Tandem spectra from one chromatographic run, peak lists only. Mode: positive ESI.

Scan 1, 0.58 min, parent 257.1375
strong (above 15% of base peak): m/z 257.136 111.081
weak (below 15%): m/z 95.049 99.044 121.065 109.065 135.081 179.107 71.050 193.086 70.065 153.091 123.080 239.126 221.117 85.065 98.060 93.071 95.085 89.060 101.060 197.081 81.070 141.159 83.049 139.076 133.065 183.049 107.086 83.888

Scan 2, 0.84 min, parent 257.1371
strong (above 15% of base peak): m/z 257.136
weak (below 15%): m/z 111.081 239.128 109.065 221.082 89.060 90.063 123.081 111.044 179.107 99.044 240.152 137.060 152.890 197.081 101.060 95.049 83.050 193.087

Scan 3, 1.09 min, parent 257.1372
strong (above 15% of base peak): m/z 257.136 98.985
weak (below 15%): m/z 99.044 239.128 111.081 95.086 221.081 193.086 111.044 147.081 95.050 151.076 239.091 109.066 71.050 107.086 123.081

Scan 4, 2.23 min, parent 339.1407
strong (above 15% of base peak): m/z 339.142 115.087
weak (below 15%): m/z 321.132 70.066 83.049 279.121 198.784 86.097 192.102 297.248 104.992 134.858 103.977 95.049 52.970 80.105

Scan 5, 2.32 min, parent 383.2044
strong (above 15% of base peak): m/z 383.205
weak (below 15%): m/z 365.197 87.004 69.034

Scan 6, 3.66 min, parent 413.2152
strong (above 15% of base peak): m/z 413.214 125.097
weak (below 15%): m/z 99.045 111.081 107.086 167.071 95.086 81.070 97.102 377.231 153.091 83.050 119.086 123.081 223.132 137.096 93.070 127.113 109.065 55.055 141.092 79.055 207.102 163.113 203.071 209.118 149.097 105.070 69.034 109.102 95.050 313.931 189.114 148.069 145.101 121.065

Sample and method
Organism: Homo sapiens
Instrument: Q Exactive
Sample: material: skin swab
Project: Pharm vs Control Skin study
